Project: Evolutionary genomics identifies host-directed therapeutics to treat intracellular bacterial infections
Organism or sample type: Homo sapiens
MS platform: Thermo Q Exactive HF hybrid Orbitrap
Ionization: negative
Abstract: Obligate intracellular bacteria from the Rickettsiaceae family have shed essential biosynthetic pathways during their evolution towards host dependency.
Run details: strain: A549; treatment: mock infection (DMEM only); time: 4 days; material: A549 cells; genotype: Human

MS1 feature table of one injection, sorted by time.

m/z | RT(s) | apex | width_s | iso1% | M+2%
126.881 | 356 | 1.1e5 | 3 | - | -
126.881 | 357 | 1.1e5 | 1 | - | -
273.146 | 357 | 1.6e5 | 3 | 18 | -
116.928 | 357 | 5.9e5 | 1 | - | -
96.970 | 357 | 5.4e5 | 1 | - | -
431.197 | 358 | 9.9e4 | 2 | - | -
90.988 | 359 | 2.0e5 | 2 | - | -
126.881 | 359 | 1.3e5 | 4 | - | -
173.045 | 359 | 3.3e5 | 7 | 9 | -
240.911 | 360 | 1.5e5 | 18 | - | -
213.880 | 360 | 1.1e5 | 19 | - | -
61.988 | 360 | 1.3e6 | 2 | - | -
96.970 | 360 | 6.3e5 | 3 | - | -
87.009 | 360 | 5.1e5 | 3 | - | -
140.986 | 360 | 2.6e5 | 14 | - | -
61.988 | 361 | 1.3e6 | 2 | - | -
87.009 | 361 | 5.4e5 | 2 | - | -
316.167 | 362 | 1.9e5 | 2 | 18 | -
116.928 | 362 | 6.6e5 | 2 | - | -
148.007 | 362 | 2.6e5 | 9 | - | -
301.130 | 363 | 1.1e5 | 5 | - | -
61.988 | 363 | 1.3e6 | 4 | - | -
96.970 | 363 | 6.3e5 | 3 | - | -
87.009 | 363 | 5.9e5 | 1 | - | -
279.148 | 363 | 3.6e5 | 4 | - | -
94.981 | 363 | 1.4e5 | 18 | - | -
311.159 | 363 | 1.4e5 | 5 | - | -
281.145 | 363 | 1.2e5 | 4 | - | -
343.096 | 363 | 1.1e5 | 4 | 18 | -
306.167 | 363 | 1.1e5 | 3 | - | -
128.959 | 363 | 1.3e5 | 37 | - | -
164.039 | 363 | 1.0e5 | 4 | - | -
96.970 | 364 | 6.0e5 | 1 | - | -
102.949 | 364 | 1.2e5 | 83 | - | -
87.009 | 365 | 5.2e5 | 5 | - | -
140.986 | 365 | 2.9e5 | 32 | - | -
166.833 | 366 | 1.4e5 | 16 | - | -
227.104 | 366 | 1.2e5 | 4 | - | -
187.861 | 367 | 9.0e5 | 16 | - | -
126.881 | 367 | 1.5e5 | 3 | - | -
92.928 | 367 | 1.3e5 | 13 | - | -
96.970 | 367 | 7.1e5 | 6 | - | -
126.905 | 367 | 6.3e5 | 5 | - | -
189.858 | 367 | 6.1e5 | 15 | - | -
158.847 | 367 | 3.0e5 | 16 | - | -
170.871 | 367 | 2.9e5 | 16 | - | -
300.077 | 367 | 1.9e5 | 4 | 14 | -
172.868 | 367 | 1.8e5 | 17 | - | -
146.966 | 367 | 1.3e5 | 14 | - | -
191.855 | 367 | 1.2e5 | 15 | - | -
258.916 | 367 | 1.2e5 | 17 | - | -
200.056 | 367 | 1.1e5 | 11 | - | -
154.928 | 367 | 1.1e5 | 12 | - | -
180.900 | 367 | 3.0e5 | 18 | - | -
263.140 | 367 | 2.7e5 | 5 | 13 | -
61.988 | 367 | 1.2e6 | 2 | - | -
136.910 | 368 | 1.0e5 | 18 | - | -
132.868 | 368 | 6.4e5 | 37 | - | -
161.842 | 368 | 1.1e5 | 16 | - | -
90.988 | 368 | 2.1e5 | 7 | - | -
102.957 | 369 | 1.4e5 | 18 | - | -
87.009 | 369 | 5.5e5 | 8 | - | -
173.004 | 369 | 1.3e5 | 20 | - | -
187.942 | 370 | 2.0e5 | 23 | - | -
165.022 | 370 | 2.5e5 | 29 | - | -
548.249 | 371 | 1.3e5 | 2 | 25 | 40
512.273 | 371 | 3.6e5 | 2 | 25 | -
277.156 | 371 | 1.2e6 | 4 | 16 | 1
171.033 | 371 | 1.1e5 | 5 | - | -
316.167 | 372 | 1.9e5 | 3 | 20 | -
181.062 | 372 | 1.1e6 | 5 | 8 | -
441.236 | 372 | 1.2e5 | 3 | 22 | -
90.987 | 372 | 2.5e5 | 7 | - | -
403.137 | 373 | 1.9e5 | 5 | - | -
449.143 | 373 | 3.4e5 | 5 | 23 | -
439.114 | 373 | 2.7e5 | 5 | 22 | 34
351.144 | 373 | 2.2e5 | 6 | 16 | 34
227.067 | 373 | 2.1e5 | 5 | - | -
183.077 | 373 | 1.2e5 | 4 | - | -
361.173 | 373 | 1.0e5 | 6 | - | -
378.163 | 374 | 1.1e5 | 4 | - | -
116.928 | 374 | 4.2e5 | 3 | - | -
267.150 | 374 | 1.0e5 | 5 | - | -
381.066 | 375 | 1.7e5 | 7 | 17 | -
266.993 | 375 | 1.2e5 | 6 | 10 | -
225.020 | 376 | 1.3e5 | 3 | - | -
252.038 | 376 | 1.2e5 | 3 | - | -
227.017 | 376 | 1.2e5 | 3 | - | -
129.994 | 376 | 1.2e5 | 3 | - | -
61.988 | 376 | 8.8e5 | 5 | - | -
256.099 | 376 | 2.9e5 | 4 | 16 | -
413.004 | 376 | 2.7e5 | 11 | - | -
135.031 | 376 | 2.1e5 | 11 | - | -
557.136 | 376 | 1.5e5 | 10 | 27 | -
267.157 | 376 | 1.1e5 | 2 | - | -
398.075 | 376 | 1.1e5 | 4 | - | -
330.069 | 377 | 6.5e5 | 10 | - | -
116.928 | 377 | 4.8e5 | 2 | - | -
268.071 | 377 | 1.0e5 | 6 | - | -
61.988 | 377 | 9.7e5 | 2 | - | -
